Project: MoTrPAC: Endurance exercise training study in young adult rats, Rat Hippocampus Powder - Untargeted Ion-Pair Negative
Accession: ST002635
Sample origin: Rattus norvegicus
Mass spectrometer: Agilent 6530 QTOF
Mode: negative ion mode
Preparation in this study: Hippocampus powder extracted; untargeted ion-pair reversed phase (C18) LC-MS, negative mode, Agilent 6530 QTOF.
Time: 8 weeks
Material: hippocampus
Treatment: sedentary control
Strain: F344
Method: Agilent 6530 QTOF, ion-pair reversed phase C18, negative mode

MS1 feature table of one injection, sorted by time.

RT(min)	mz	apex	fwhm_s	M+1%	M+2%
1.90	556.972	2.8e3	19	-	-
1.90	463.013	2.7e3	16	-	-
1.90	480.986	2.4e3	12	-	-
1.90	456.996	2.3e3	19	-	-
1.90	574.948	1.7e3	10	-	-
1.90	592.933	1.4e3	9	-	-
1.90	602.973	1.2e3	9	-	-
1.91	474.969	2.1e3	23	-	-
1.91	299.007	1.9e3	15	-	-
1.91	398.982	1.6e3	23	-	-
1.91	514.958	1.5e3	11	-	-
1.93	381.010	2.3e3	10	-	-
1.93	638.971	2.0e3	20	-	-
1.93	374.993	1.8e3	16	-	-
1.93	545.015	1.5e3	20	-	-
1.93	580.984	1.5e3	19	-	-
1.93	636.984	1.5e3	6	-	-
1.95	375.021	2.4e3	11	-	-
1.95	539.000	2.0e3	10	-	-
1.95	516.961	1.2e3	15	-	-
1.96	135.031	6.0e3	12	12	-
1.96	451.039	2.3e3	8	-	-
1.96	408.991	1.9e3	11	-	-
1.96	408.961	1.2e3	8	-	-
1.98	490.963	2.3e3	11	-	-
1.98	572.969	2.0e3	8	-	-
1.98	250.972	1.9e3	10	-	-
1.98	414.978	1.9e3	11	-	-
1.98	490.990	1.5e3	10	-	-
2.00	533.043	2.0e3	9	-	-
2.00	621.002	1.8e3	7	-	-
2.00	561.008	1.7e3	8	-	-
2.00	416.975	1.3e3	14	-	-
2.00	413.003	1.3e3	10	-	-
2.00	451.008	1.2e3	7	-	-
2.00	576.983	1.2e3	9	-	-
2.01	293.051	3.6e3	10	-	-
2.01	220.009	2.1e3	12	-	-
2.01	496.977	1.8e3	10	-	-
2.01	498.979	1.8e3	19	-	-
2.01	332.976	1.7e3	11	-	-
2.01	473.021	1.3e3	8	-	-
2.01	586.951	1.3e3	6	-	-
2.01	648.985	1.3e3	9	-	-
2.01	592.939	1.2e3	8	-	-
2.03	608.932	1.5e3	8	-	-
2.03	315.003	1.5e3	10	-	-
2.03	527.022	1.5e3	6	-	-
2.03	539.006	1.5e3	7	-	-
2.03	494.992	1.5e3	12	-	-
2.03	430.973	1.5e3	10	-	-
2.03	508.944	1.4e3	11	-	-
2.03	588.963	1.3e3	6	-	-
2.05	234.957	4.1e3	13	25	-
2.05	533.007	1.4e3	14	-	-
2.06	397.006	3.7e3	11	-	-
2.15	383.125	2.0e3	6	-	-
2.16	491.132	2.5e3	9	-	-
2.16	497.150	1.6e3	7	-	-
2.18	409.129	2.3e3	8	-	-
2.18	459.116	1.7e3	4	-	-
2.18	580.166	1.6e3	4	-	-
2.18	536.202	1.4e3	5	-	-
2.18	415.149	1.4e3	8	-	-
2.20	333.143	3.0e3	8	-	-
2.20	480.203	2.3e3	6	-	-
2.20	486.222	2.2e3	6	-	-
2.20	530.183	2.1e3	8	44	-
2.20	354.084	1.9e3	8	-	-
2.20	562.203	1.6e3	6	-	-
2.20	304.103	1.6e3	6	-	-
2.20	568.223	1.4e3	5	-	-
2.20	405.104	1.3e3	5	-	-
2.20	420.057	1.3e3	6	-	-
2.20	548.153	1.2e3	6	-	-
2.21	325.041	2.6e3	9	-	-
2.21	250.952	1.9e3	11	-	-
2.21	467.046	1.2e3	23	-	-
2.23	388.053	1.4e3	7	-	-
2.23	236.004	1.3e3	9	-	-
2.26	534.084	1.6e3	15	-	-
2.28	424.136	3.0e3	6	-	-
2.30	443.002	2.2e3	19	-	-
2.30	505.035	1.7e3	7	-	-
2.30	395.095	1.6e3	5	-	-
2.30	552.057	1.6e3	25	-	-
2.30	446.066	1.4e3	14	-	-
2.31	347.048	2.1e3	14	-	-
2.31	572.098	1.8e3	13	-	-
2.33	288.076	2.4e3	15	-	-
2.33	459.126	1.9e3	11	-	-
2.33	588.067	1.5e3	11	-	-
2.33	705.129	1.3e3	15	-	-
2.33	725.180	1.3e3	6	-	-
2.33	524.265	1.3e3	6	-	-
2.33	428.076	1.2e3	6	-	-
2.34	130.945	5.6e3	23	-	-
2.34	402.159	3.4e3	10	-	-
2.34	447.173	3.0e3	11	-	-
2.34	523.054	2.2e3	12	-	-
